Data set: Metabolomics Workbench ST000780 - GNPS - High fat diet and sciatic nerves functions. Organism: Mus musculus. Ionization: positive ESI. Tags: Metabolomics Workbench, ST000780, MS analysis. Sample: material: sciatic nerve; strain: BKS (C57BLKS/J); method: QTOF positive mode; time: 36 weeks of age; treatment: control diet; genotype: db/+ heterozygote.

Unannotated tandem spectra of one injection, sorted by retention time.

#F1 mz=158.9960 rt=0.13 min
1) 54.9854		15
2) 55.0548		2
3) 56.9632		4
4) 71.9497		12
5) 83.0834		2
6) 98.9710		100
7) 100.1086		3
8) 111.0502		1
9) 116.9810		1
10) 141.0814		1

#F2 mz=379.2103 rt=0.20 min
1) 149.0233		19
2) 154.9317		15
3) 196.9451		12
4) 214.9531		100
5) 256.9633		32
6) 257.0008		12
7) 257.9656		11
8) 258.9614		38
9) 275.0114		12
10) 280.0973		17

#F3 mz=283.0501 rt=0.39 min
1) 112.8988		44
2) 114.8946		24
3) 114.9628		100
4) 171.0269		90
5) 195.9939		21
6) 201.0690		85
7) 201.0793		50
8) 208.9677		54
9) 209.0152		22
10) 227.0878		22

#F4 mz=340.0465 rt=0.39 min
1) 112.8928		6
2) 181.9556		4
3) 183.0071		33
4) 207.9854		9
5) 208.0163		6
6) 241.8835		4
7) 241.9985		54
8) 242.0790		100
9) 242.0958		15
10) 279.9688		6

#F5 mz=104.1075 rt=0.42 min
1) 56.0525		1
2) 57.8895		1
3) 58.0683		70
4) 59.0760		8
5) 59.9006		1
6) 60.0841		81
7) 104.1095		100

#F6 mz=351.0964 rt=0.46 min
1) 94.9286		4
2) 112.8960		7
3) 124.9212		7
4) 154.9340		6
5) 251.0304		1
6) 252.9246		6
7) 252.9998		1
8) 253.1210		1
9) 272.8359		12
10) 351.0974		100

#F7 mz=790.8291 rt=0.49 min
1) 184.0741		3
2) 338.6888		1
3) 564.8049		6
4) 605.5489		100
5) 605.5921		7
6) 634.9523		1
7) 730.8094		3
8) 730.9506		3

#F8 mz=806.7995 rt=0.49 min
1) 605.5469		9
2) 623.0945		14
3) 691.6458		21
4) 746.8252		5
5) 747.0975		100

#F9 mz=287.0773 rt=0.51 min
1) 97.0280		23
2) 112.8957		100
3) 112.9265		18
4) 113.0604		14
5) 114.8945		83
6) 157.0592		88
7) 227.1401		60
8) 242.7971		26
9) 251.0294		20
10) 270.2192		49

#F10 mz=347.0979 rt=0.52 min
1) 120.9667		100
2) 287.0756		81
3) 347.0970		29

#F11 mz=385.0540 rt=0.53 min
1) 98.9756		9
2) 112.8969		7
3) 136.9402		48
4) 255.0315		7
5) 265.0853		12
6) 280.7679		7
7) 303.0518		58
8) 325.0361		43
9) 325.1071		25
10) 385.0511		100

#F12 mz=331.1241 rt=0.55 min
1) 91.0534		6
2) 104.9934		92
3) 112.8961		4
4) 149.0266		5
5) 175.1157		4
6) 210.9195		4
7) 212.8383		4
8) 270.9498		59
9) 271.1017		100
10) 271.1768		7

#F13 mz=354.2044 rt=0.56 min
1) 103.0743		5
2) 114.8909		3
3) 165.0537		2
4) 271.9529		2
5) 295.1229		10
6) 295.1378		20
7) 319.1896		3
8) 354.2046		100

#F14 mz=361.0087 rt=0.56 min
1) 85.0297		9
2) 96.9242		11
3) 112.8964		100
4) 134.9951		21
5) 135.0034		29
6) 136.9416		12
7) 240.9933		24
8) 242.7951		8
9) 301.1352		9
10) 361.0140		12

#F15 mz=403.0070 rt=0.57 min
1) 112.8983		6
2) 136.9398		6
3) 138.9379		11
4) 176.0439		5
5) 176.8756		100
6) 303.0580		8
7) 305.0575		10
8) 325.1438		5
9) 341.0083		14
10) 343.0120		9

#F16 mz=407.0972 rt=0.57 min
1) 94.9316		8
2) 136.9772		100
3) 180.9666		72
4) 227.0622		2
5) 265.0818		2
6) 325.1362		2
7) 347.0905		15
8) 347.1247		8
9) 366.1551		2
10) 407.0957		4

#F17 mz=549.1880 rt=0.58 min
1) 96.9257		100
2) 303.0480		6
3) 323.0562		84
4) 323.1588		2
5) 355.1098		4
6) 453.1661		33
7) 454.1757		2
8) 455.1702		18
9) 488.9488		2
10) 489.1080		2

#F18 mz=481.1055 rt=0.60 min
1) 119.0502		9
2) 232.9927		42
3) 254.8948		61
4) 254.9744		73
5) 377.1167		8
6) 421.1942		26
7) 421.2201		100
8) 421.2477		43
9) 423.0732		9

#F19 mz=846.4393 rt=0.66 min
1) 119.0864		13
2) 135.0811		4
3) 281.1391		8
4) 295.1184		2
5) 397.2003		2
6) 415.2111		100
7) 432.2385		42
8) 846.4427		17

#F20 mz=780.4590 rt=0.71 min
1) 307.1876		32
2) 366.2622		100
3) 366.3046		4
4) 415.2021		8
5) 437.1954		9
6) 453.1659		14
7) 454.1738		15
8) 502.2807		3
9) 605.5592		4
10) 780.4632		52

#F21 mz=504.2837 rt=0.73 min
1) 88.0771		15
2) 89.0801		4
3) 119.0863		7
4) 120.0892		3
5) 135.0821		2
6) 415.2097		3
7) 416.2161		5
8) 417.2171		14
9) 487.2280		2
10) 504.2858		100

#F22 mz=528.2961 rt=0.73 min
1) 100.1138		6
2) 114.0934		13
3) 119.0862		27
4) 129.0614		3
5) 135.0786		7
6) 281.1387		6
7) 415.2128		49
8) 468.1308		6
9) 511.3929		5
10) 528.2946		100

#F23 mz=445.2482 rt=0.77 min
1) 59.0627		27
2) 98.9748		3
3) 195.0387		3
4) 207.0271		2
5) 325.1144		2
6) 341.0042		2
7) 341.0255		7
8) 343.1151		2
9) 429.0760		2
10) 445.2445		100

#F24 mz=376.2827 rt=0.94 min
1) 83.0874		14
2) 100.1131		100
3) 191.1772		11
4) 256.9639		68
5) 316.0023		20
6) 341.2672		18
7) 341.3076		25
8) 359.2297		8
9) 359.3166		28
10) 376.2864		84

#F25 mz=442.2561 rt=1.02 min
1) 55.0557		4
2) 83.0876		10
3) 100.1127		86
4) 119.0884		3
5) 263.1268		16
6) 277.8538		1
7) 397.1982		13
8) 425.2367		2
9) 425.3044		2
10) 442.2607		100

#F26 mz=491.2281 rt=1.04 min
1) 59.0620		33
2) 155.0121		27
3) 310.8827		5
4) 317.1073		10
5) 337.2756		27
6) 337.2856		11
7) 371.1998		11
8) 394.3276		11
9) 473.2521		12
10) 491.2327		100

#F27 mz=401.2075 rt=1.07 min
1) 59.0625		69
2) 88.0775		10
3) 185.1369		3
4) 264.2880		3
5) 265.2708		7
6) 296.9618		6
7) 298.9380		3
8) 383.2889		3
9) 383.3245		3
10) 401.2046		100

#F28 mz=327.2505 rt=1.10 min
1) 59.0622		16
2) 95.0872		10
3) 98.9836		17
4) 152.0614		29
5) 215.0256		37
6) 233.0388		26
7) 235.2135		22
8) 251.0497		19
9) 309.2309		10
10) 327.2491		100

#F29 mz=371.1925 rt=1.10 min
1) 59.0625		100
2) 85.0322		14
3) 116.9692		16
4) 195.0370		15
5) 232.9721		5
6) 266.9975		5
7) 268.2664		25
8) 329.0054		9
9) 353.0312		6
10) 353.2675		11

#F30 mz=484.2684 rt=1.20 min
1) 88.0768		35
2) 119.0870		11
3) 177.1153		5
4) 263.1267		34
5) 327.2107		5
6) 365.1406		4
7) 397.1971		48
8) 397.2240		5
9) 467.3575		15
10) 484.2645		100

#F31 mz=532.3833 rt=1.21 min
1) 121.0641		4
2) 177.1080		4
3) 209.1159		4
4) 233.1897		6
5) 277.2157		12
6) 403.2355		18
7) 412.1313		3
8) 473.2098		13
9) 515.3539		33
10) 532.3806		100

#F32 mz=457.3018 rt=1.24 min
1) 59.0626		39
2) 293.0306		8
3) 337.1992		6
4) 337.2117		9
5) 396.9549		7
6) 396.9849		15
7) 399.2479		25
8) 399.3314		23
9) 440.2697		9
10) 457.3056		100

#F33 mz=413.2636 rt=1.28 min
1) 100.1118		3
2) 146.8774		2
3) 148.8923		2
4) 232.9832		26
5) 250.9894		2
6) 293.0033		29
7) 311.0117		4
8) 353.0357		4
9) 353.0594		2
10) 413.2627		100

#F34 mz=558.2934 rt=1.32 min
1) 104.1089		2
2) 381.1466		5
3) 437.1690		4
4) 444.9733		4
5) 462.9962		4
6) 497.9789		3
7) 498.2277		13
8) 499.2242		18
9) 541.3285		6
10) 558.3015		100

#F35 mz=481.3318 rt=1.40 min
1) 338.9573		2
2) 340.2557		11
3) 390.2119		3
4) 392.2180		2
5) 420.9716		3
6) 434.2514		5
7) 437.2636		3
8) 437.3025		2
9) 478.3238		23
10) 481.3272		100

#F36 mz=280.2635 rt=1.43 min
1) 98.9764		38
2) 113.0623		13
3) 149.0249		29
4) 150.0254		21
5) 158.9960		22
6) 160.0010		22
7) 160.0352		13
8) 201.0466		13
9) 202.0517		22
10) 280.2646		100

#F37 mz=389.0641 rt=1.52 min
1) 116.9685		27
2) 134.9784		4
3) 152.9873		2
4) 195.0364		100
5) 371.0553		19
6) 389.0656		7

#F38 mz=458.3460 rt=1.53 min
1) 89.0607		5
2) 121.0648		8
3) 133.0860		9
4) 165.0905		9
5) 209.1165		7
6) 247.2050		7
7) 291.2311		10
8) 315.1802		56
9) 441.3192		100
10) 458.3447		94

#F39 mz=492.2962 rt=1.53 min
1) 100.1118		30
2) 116.9696		8
3) 144.0975		5
4) 195.0361		77
5) 251.0456		8
6) 307.1115		16
7) 363.1697		93
8) 419.2285		20
9) 448.2497		12
10) 475.2965		100

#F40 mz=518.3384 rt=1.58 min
1) 86.0943		3
2) 104.1053		2
3) 146.9810		22
4) 233.1542		2
5) 257.2506		4
6) 313.2757		36
7) 335.2553		2
8) 459.2466		100
9) 516.6851		3

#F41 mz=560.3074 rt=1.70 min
1) 133.0872		1
2) 162.9559		3
3) 261.2198		2
4) 305.2480		2
5) 403.2358		3
6) 439.1904		11
7) 500.2434		7
8) 501.2392		20
9) 543.3893		13
10) 560.3101		100

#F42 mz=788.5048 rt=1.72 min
1) 104.1092		2
2) 184.0750		3
3) 400.3430		7
4) 475.2055		4
5) 478.2597		3
6) 518.3156		4
7) 534.2922		9
8) 603.5329		10
9) 728.3097		13
10) 788.5090		100

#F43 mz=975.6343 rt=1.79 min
1) 184.0733		3
2) 478.3259		3
3) 496.3383		100
4) 522.3538		13
5) 975.6372		37

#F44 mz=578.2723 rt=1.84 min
1) 136.9315		2
2) 161.9625		2
3) 184.0730		4
4) 235.9933		2
5) 321.2088		5
6) 457.2028		100
7) 475.2113		16
8) 518.2550		80
9) 519.2983		3
10) 578.2750		13

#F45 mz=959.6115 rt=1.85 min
1) 339.2879		46
2) 426.3566		2
3) 427.3587		1
4) 462.2977		8
5) 480.3078		92
6) 959.6038		100

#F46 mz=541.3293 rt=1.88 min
1) 104.1085		9
2) 184.0767		4
3) 321.2075		4
4) 328.2030		3
5) 339.2904		7
6) 445.1967		4
7) 457.1983		8
8) 504.3430		11
9) 511.7878		8
10) 541.3304		100

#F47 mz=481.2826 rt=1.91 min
1) 62.0618		2
2) 155.0107		2
3) 216.0627		1
4) 266.2555		2
5) 308.2958		1
6) 309.2972		8
7) 339.2892		14
8) 340.2933		100
9) 420.2603		6
10) 463.3014		30

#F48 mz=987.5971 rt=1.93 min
1) 308.2913		1
2) 339.2871		10
3) 367.2842		28
4) 427.0085		4
5) 462.2979		8
6) 480.3079		42
7) 508.3022		27
8) 707.2520		8
9) 984.4193		1
10) 987.6016		100

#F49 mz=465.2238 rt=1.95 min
1) 197.0699		18
2) 220.1201		26
3) 235.1490		100
4) 237.1630		12
5) 313.1422		11
6) 331.1501		50
7) 344.0130		10
8) 432.0730		11
9) 448.1165		31
10) 465.2174		19

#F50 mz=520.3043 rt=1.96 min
1) 104.1071		18
2) 184.0740		52
3) 457.2001		100
4) 461.2426		23
5) 461.2618		16
6) 475.2086		32
7) 477.2163		14
8) 489.7774		49
9) 498.7842		18
10) 504.3376		14

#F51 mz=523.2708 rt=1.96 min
1) 86.0974		4
2) 104.1077		21
3) 105.1110		5
4) 124.9998		6
5) 184.0731		100
6) 185.0759		24
7) 258.1089		2
8) 340.2929		5
9) 505.3461		41
10) 521.6827		4

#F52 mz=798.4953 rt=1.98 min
1) 457.2012		75
2) 459.2525		3
3) 475.2098		19
4) 480.3115		4
5) 518.2505		100
6) 518.3207		40
7) 522.3378		4
8) 737.4224		4
9) 737.4574		3
10) 798.4924		95

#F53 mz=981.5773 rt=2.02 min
1) 339.2874		1
2) 441.2271		2
3) 441.2496		1
4) 459.2463		14
5) 502.2882		100
6) 544.3341		8
7) 554.4202		1
8) 920.5140		2
9) 981.5893		66

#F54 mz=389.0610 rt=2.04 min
1) 116.9685		26
2) 134.9794		4
3) 152.9898		2
4) 195.0363		100
5) 329.0083		1
6) 369.8621		1
7) 371.0529		18
8) 389.0637		6

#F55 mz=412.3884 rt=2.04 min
1) 59.0632		90
2) 100.1131		34
3) 217.0168		9
4) 218.0214		7
5) 232.9825		17
6) 293.0031		10
7) 308.3124		5
8) 324.3238		14
9) 352.0359		12
10) 412.3869		100

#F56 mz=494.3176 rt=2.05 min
1) 116.9682		15
2) 134.9755		2
3) 152.9906		1
4) 184.0806		1
5) 195.0364		100
6) 282.2780		5
7) 300.2896		3

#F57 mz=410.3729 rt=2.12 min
1) 59.0626		46
2) 113.1363		2
3) 149.0222		20
4) 167.0341		2
5) 261.1481		2
6) 279.1567		3
7) 322.3158		2
8) 352.3172		3
9) 393.2265		10
10) 410.3746		100

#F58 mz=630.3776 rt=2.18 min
1) 100.1133		12
2) 119.0859		12
3) 133.0647		3
4) 235.1473		1
5) 263.1277		5
6) 307.1167		2
7) 397.1993		6
8) 411.1785		3
9) 531.2722		36
10) 630.3751		100

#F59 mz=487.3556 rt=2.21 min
1) 176.9927		7
2) 292.3055		5
3) 310.3134		4
4) 364.2824		1
5) 426.2415		7
6) 427.0079		2
7) 443.2567		10
8) 444.2538		62
9) 485.7374		2
10) 487.3584		100

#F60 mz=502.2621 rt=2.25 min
1) 85.0279		1
2) 118.9227		1
3) 161.9628		3
4) 361.2774		1
5) 441.2064		34
6) 443.2416		5
7) 459.2124		3
8) 459.2368		4
9) 459.2626		1
10) 502.2656		100

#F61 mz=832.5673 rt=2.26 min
1) 119.0885		1
2) 254.2828		1
3) 263.1278		1
4) 266.2845		1
5) 284.2951		12
6) 302.3047		50
7) 411.1828		1
8) 531.2712		9
9) 553.2513		2
10) 832.5687		100

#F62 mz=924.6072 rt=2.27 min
1) 133.0855		3
2) 195.1216		34
3) 377.3250		62
4) 394.3542		100
5) 411.0496		19
6) 412.0462		5
7) 464.3144		6
8) 531.2687		11
9) 546.3427		14
10) 924.6099		5

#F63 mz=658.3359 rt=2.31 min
1) 116.9685		8
2) 195.0362		100
3) 292.2968		4
4) 302.3145		2
5) 310.3045		2
6) 446.3050		3
7) 459.2776		6
8) 462.8406		2
9) 464.3115		59
10) 658.3381		92

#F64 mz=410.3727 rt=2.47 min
1) 59.0628		19
2) 113.1339		6
3) 149.0233		100
4) 155.1182		11
5) 167.0343		10
6) 261.1491		10
7) 279.1596		8
8) 393.2262		36
9) 393.3255		7
10) 410.3727		66

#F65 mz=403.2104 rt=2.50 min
1) 195.0398		1
2) 209.0742		3
3) 217.0174		4
4) 321.2102		8
5) 321.2326		2
6) 339.2232		2
7) 343.2002		13
8) 367.3457		1
9) 386.3030		3
10) 403.2117		100

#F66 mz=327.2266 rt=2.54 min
1) 62.0622		3
2) 152.0656		1
3) 153.0695		2
4) 168.0555		2
5) 215.0246		2
6) 251.0033		2
7) 251.0473		2
8) 309.3067		1
9) 310.2827		3
10) 327.2257		100

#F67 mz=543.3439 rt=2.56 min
1) 104.1082		6
2) 184.0740		7
3) 217.0166		10
4) 341.2953		6
5) 349.2848		14
6) 395.1837		5
7) 483.2159		8
8) 506.3596		18
9) 513.8074		9
10) 543.3443		100

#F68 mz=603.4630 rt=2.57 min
1) 320.8537		1
2) 321.2097		100
3) 339.2270		8
4) 348.2827		1
5) 473.3628		1
6) 473.3848		1
7) 483.1901		1
8) 543.2426		4
9) 543.2740		1
10) 603.4615		59

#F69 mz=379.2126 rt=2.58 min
1) 149.0244		100
2) 203.1778		9
3) 214.9490		28
4) 217.0143		44
5) 258.9633		43
6) 279.0936		37
7) 280.0966		90
8) 321.2105		85
9) 338.1853		23
10) 362.3162		9

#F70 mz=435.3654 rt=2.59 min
1) 89.0568		26
2) 133.0886		38
3) 195.0379		41
4) 239.1515		100
5) 314.9805		60
6) 315.0030		24
7) 353.2696		19
8) 374.9929		20
9) 375.0082		53
10) 435.3594		85

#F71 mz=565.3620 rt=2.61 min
1) 149.0746		8
2) 195.0369		18
3) 268.9489		5
4) 329.0070		8
5) 353.0432		5
6) 371.0534		49
7) 371.2265		17
8) 435.3026		100
9) 547.3516		49
10) 565.3663		42

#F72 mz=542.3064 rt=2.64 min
1) 217.0202		100
2) 225.0087		11
3) 329.2089		18
4) 348.2886		54
5) 412.3077		18
6) 481.2206		6
7) 507.3361		14
8) 507.3568		6
9) 525.4328		10
10) 542.3130		74

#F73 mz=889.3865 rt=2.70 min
1) 59.0628		6
2) 116.9709		2
3) 195.0364		26
4) 253.0887		100
5) 659.2806		2
6) 695.3538		23
7) 831.3405		2
8) 889.3878		26

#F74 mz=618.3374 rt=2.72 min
1) 88.0759		7
2) 119.0837		16
3) 263.1237		15
4) 307.1300		6
5) 337.2949		12
6) 397.1993		2
7) 411.1746		4
8) 531.2742		64
9) 601.1411		6
10) 618.3454		100

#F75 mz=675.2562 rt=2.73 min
1) 267.1222		10
2) 323.1872		14
3) 434.1895		9
4) 490.2490		14
5) 528.3019		17
6) 545.3076		10
7) 546.3156		23
8) 602.3723		13
9) 658.4433		11
10) 675.2578		100

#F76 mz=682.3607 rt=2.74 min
1) 333.2936		1
2) 350.7585		1
3) 351.2636		1
4) 351.7557		1
5) 516.8959		1
6) 525.1823		2
7) 581.2426		12
8) 637.3046		20
9) 680.1615		1
10) 682.3622		100

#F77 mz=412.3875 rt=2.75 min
1) 59.0628		75
2) 100.1131		12
3) 217.0187		29
4) 218.0241		21
5) 293.0017		10
6) 324.3297		12
7) 353.2663		61
8) 395.2390		7
9) 395.4084		20
10) 412.3918		100

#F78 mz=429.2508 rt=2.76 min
1) 85.0290		4
2) 295.1944		100
3) 309.2110		2
4) 313.2041		11
5) 339.2187		2
6) 369.2319		11
7) 370.3068		3
8) 411.2352		2
9) 411.3438		3
10) 429.2531		73

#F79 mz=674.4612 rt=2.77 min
1) 267.1203		29
2) 323.1855		47
3) 415.1804		21
4) 433.1866		30
5) 471.2354		26
6) 489.2442		32
7) 527.3014		44
8) 545.3102		79
9) 601.3715		28
10) 674.4622		100

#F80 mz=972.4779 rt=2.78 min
1) 525.1755		3
2) 581.2090		1
3) 581.2377		15
4) 637.3060		100
5) 638.3099		3
6) 654.3291		22
7) 972.4752		22

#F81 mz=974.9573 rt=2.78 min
1) 581.2419		29
2) 582.2574		5
3) 637.3055		100
4) 638.3171		18
5) 640.3244		2
6) 643.2956		35
7) 644.3109		17
8) 654.3273		7
9) 659.2755		16
10) 659.3027		22

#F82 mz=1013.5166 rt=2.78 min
1) 353.2646		81
2) 376.3188		21
3) 377.3248		13
4) 517.3943		21
5) 517.9096		18
6) 581.2448		8
7) 637.3063		38
8) 659.2916		100
9) 683.5515		18
10) 848.4329		10

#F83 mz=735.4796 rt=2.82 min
1) 295.1947		27
2) 313.2040		6
3) 369.2316		18
4) 387.2464		12
5) 405.2101		12
6) 405.2549		3
7) 607.4583		18
8) 625.4713		27
9) 699.5103		32
10) 735.4838		100

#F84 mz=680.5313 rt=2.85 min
1) 313.2747		55
2) 314.2771		60
3) 315.2797		40
4) 331.2846		62
5) 332.2882		100
6) 333.2910		63
7) 348.3105		33
8) 349.3131		52
9) 350.2589		55
10) 515.3931		64

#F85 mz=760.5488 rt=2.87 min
1) 184.0735		43
2) 295.1948		32
3) 296.1990		23
4) 369.2322		14
5) 370.2353		10
6) 429.2502		97
7) 430.2541		100
8) 608.4650		15
9) 626.4788		18
10) 700.5112		75

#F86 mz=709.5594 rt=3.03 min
1) 177.1064		1
2) 352.0812		1
3) 353.2649		36
4) 379.2825		100
5) 466.3191		1
6) 527.2578		1
7) 700.9255		3

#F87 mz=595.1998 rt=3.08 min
1) 59.0627		36
2) 238.9993		4
3) 401.1913		39
4) 449.2402		10
5) 510.2934		29
6) 533.1890		6
7) 533.2803		5
8) 535.2705		5
9) 577.3668		12
10) 595.2042		100

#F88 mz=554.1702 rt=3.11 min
1) 207.0315		9
2) 223.0636		25
3) 266.9982		21
4) 281.0523		24
5) 297.0807		6
6) 355.0704		68
7) 371.1006		100
8) 519.1344		5
9) 537.1469		7
10) 554.1725		19

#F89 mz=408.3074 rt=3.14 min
1) 81.0200		15
2) 178.1212		8
3) 192.1356		8
4) 206.1518		10
5) 221.1754		64
6) 250.1774		100
7) 266.1717		35
8) 362.3020		23
9) 406.2946		24
10) 408.3077		88

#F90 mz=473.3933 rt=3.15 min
1) 59.0643		10
2) 88.0768		68
3) 116.9687		7
4) 195.0356		45
5) 201.0430		2
6) 237.0819		9
7) 244.1883		4
8) 279.0917		24
9) 293.0112		3
10) 473.3939		100

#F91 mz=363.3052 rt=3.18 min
1) 95.0925		2
2) 99.0694		2
3) 149.0243		3
4) 253.2516		2
5) 254.2571		4
6) 272.2586		2
7) 289.2674		2
8) 328.2917		23
9) 346.3016		12
10) 363.3073		100

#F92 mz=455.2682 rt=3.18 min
1) 85.0283		3
2) 195.0330		3
3) 261.1107		3
4) 305.2114		3
5) 321.2104		100
6) 335.0655		2
7) 339.2134		5
8) 339.2342		5
9) 395.2446		17
10) 455.2695		51

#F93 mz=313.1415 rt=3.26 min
1) 65.0395		9
2) 91.0555		97
3) 121.0302		7
4) 149.0220		100
5) 149.0387		15
6) 205.0849		36
7) 222.1145		9
8) 296.2292		5

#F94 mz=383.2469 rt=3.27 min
1) 247.2397		1
2) 281.9398		1
3) 309.2150		4
4) 323.2260		100
5) 324.2366		1
6) 341.2348		15
7) 341.2674		2
8) 383.2521		19

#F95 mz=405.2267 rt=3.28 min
1) 195.0354		7
2) 195.0430		6
3) 217.0129		8
4) 284.9610		4
5) 314.2662		9
6) 323.2253		4
7) 345.2244		15
8) 364.2472		3
9) 388.3168		20
10) 405.2286		100

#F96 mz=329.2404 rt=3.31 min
1) 57.0708		1
2) 59.0594		1
3) 62.0632		13
4) 62.0716		3
5) 86.1065		1
6) 98.9837		2
7) 294.2119		1
8) 311.3198		13
9) 312.2979		25
10) 329.2434		100

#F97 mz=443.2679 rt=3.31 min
1) 309.2085		56
2) 323.2256		100
3) 324.2318		3
4) 327.2193		7
5) 341.2300		2
6) 341.2417		6
7) 383.2509		38
8) 385.2993		1
9) 401.2625		4
10) 443.2687		59

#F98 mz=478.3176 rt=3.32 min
1) 83.0875		6
2) 88.0718		3
3) 100.1121		32
4) 281.0599		5
5) 355.0666		4
6) 369.3013		7
7) 443.3481		10
8) 478.3152		100

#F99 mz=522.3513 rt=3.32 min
1) 86.0974		3
2) 100.1127		2
3) 104.1085		2
4) 116.9690		12
5) 134.9804		4
6) 184.0713		12
7) 195.0353		100
8) 504.3609		3
9) 522.3552		54

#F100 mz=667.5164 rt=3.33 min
1) 309.2099		20
2) 323.2262		27
3) 327.2122		5
4) 341.2210		3
5) 367.2808		2
6) 383.2419		7
7) 563.2602		2
8) 607.4960		22
9) 626.1167		2
10) 667.5196		100

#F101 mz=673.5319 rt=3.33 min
1) 195.0372		14
2) 329.2438		100
3) 367.2817		19
4) 371.1887		6
5) 389.2636		17
6) 548.0234		8
7) 548.0337		10
8) 560.0543		9
9) 574.3892		5
10) 673.5292		58

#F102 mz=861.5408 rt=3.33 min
1) 232.9794		8
2) 325.0281		7
3) 503.2402		33
4) 517.1805		5
5) 517.2509		72
6) 577.2759		75
7) 676.6335		9
8) 765.5113		8
9) 801.5289		24
10) 861.5455		100

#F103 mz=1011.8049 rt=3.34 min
1) 309.2126		4
2) 584.4678		6
3) 653.4890		4
4) 667.5214		100
5) 726.2549		7
6) 727.2904		4
7) 727.5429		8
8) 951.7104		4
9) 951.7812		13
10) 1011.8107		66

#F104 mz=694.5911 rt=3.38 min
1) 349.2384		11
2) 349.2620		4
3) 350.3040		100
4) 350.3338		7
5) 367.2758		17
6) 515.3970		7
7) 577.4019		5
8) 577.5189		7
9) 579.5291		93
10) 694.5840		6

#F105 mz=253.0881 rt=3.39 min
1) 59.0627		37
2) 88.9367		3
3) 114.9535		3
4) 116.9680		65
5) 134.9779		7
6) 152.9897		1
7) 177.0212		1
8) 195.0356		100
9) 253.0907		9

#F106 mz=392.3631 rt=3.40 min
1) 59.0632		100
2) 113.0604		17
3) 149.0257		32
4) 150.0309		10
5) 204.1809		12
6) 234.2025		16
7) 271.9395		10
8) 280.1653		7
9) 351.3083		18
10) 392.3660		88

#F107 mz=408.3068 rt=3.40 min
1) 81.0196		12
2) 149.0240		16
3) 150.0894		11
4) 178.1204		10
5) 220.1673		11
6) 221.1755		85
7) 250.1780		100
8) 266.1730		32
9) 362.3018		22
10) 408.3049		46

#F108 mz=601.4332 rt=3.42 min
1) 59.0627		9
2) 336.2894		2
3) 413.3227		24
4) 481.2133		7
5) 499.2114		3
6) 525.3705		11
7) 525.3915		3
8) 541.2293		2
9) 543.3751		11
10) 601.4346		100

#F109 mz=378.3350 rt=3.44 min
1) 57.0731		4
2) 100.1130		11
3) 201.0430		10
4) 255.9820		9
5) 256.9632		14
6) 257.9657		18
7) 279.0939		100
8) 327.0482		6
9) 361.3201		37
10) 378.3372		46

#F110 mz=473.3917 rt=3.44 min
1) 59.0623		11
2) 88.0759		35
3) 116.9677		11
4) 195.0341		44
5) 237.0820		18
6) 279.0949		69
7) 279.1949		11
8) 353.2388		46
9) 413.2526		18
10) 473.3898		100

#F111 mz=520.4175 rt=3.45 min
1) 88.0770		100
2) 89.0605		6
3) 100.1149		32
4) 133.0830		29
5) 187.0926		26
6) 195.0320		44
7) 520.4210		42

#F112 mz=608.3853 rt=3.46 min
1) 155.0122		5
2) 349.3439		4
3) 405.3669		7
4) 423.3794		78
5) 436.3727		8
6) 487.2564		4
7) 503.3525		17
8) 548.2939		13
9) 590.3813		25
10) 608.3885		100

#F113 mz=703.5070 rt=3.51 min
1) 184.0732		16
2) 309.1914		2
3) 420.2650		3
4) 509.2984		6
5) 562.5132		5
6) 637.3078		5
7) 643.3204		7
8) 685.5273		5
9) 694.9974		4
10) 703.5099		100

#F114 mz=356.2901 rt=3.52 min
1) 57.0700		1
2) 88.0856		3
3) 99.0467		1
4) 236.9799		1
5) 253.1425		4
6) 253.1537		4
7) 321.3193		1
8) 356.2925		100

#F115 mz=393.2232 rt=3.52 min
1) 59.0631		100
2) 149.0253		38
3) 150.0277		42
4) 151.0266		12
5) 151.0378		8
6) 183.1323		18
7) 195.0328		30
8) 232.9819		5
9) 335.2214		18

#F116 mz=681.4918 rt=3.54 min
1) 116.9682		4
2) 133.0870		3
3) 175.0995		2
4) 453.3724		3
5) 487.3579		3
6) 559.2424		4
7) 621.2100		6
8) 664.4786		4
9) 672.9763		16
10) 681.4971		100

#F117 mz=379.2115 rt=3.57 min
1) 100.1147		30
2) 149.0249		43
3) 214.9534		67
4) 217.0145		38
5) 256.9725		15
6) 257.0037		20
7) 258.9657		40
8) 279.0886		42
9) 280.0970		100
10) 344.3155		72

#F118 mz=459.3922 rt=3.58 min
1) 59.0626		100
2) 100.1144		45
3) 256.9596		14
4) 323.2266		79
5) 324.2415		26
6) 325.2357		82
7) 365.3290		16
8) 371.1898		16
9) 397.2523		26
10) 399.2548		17
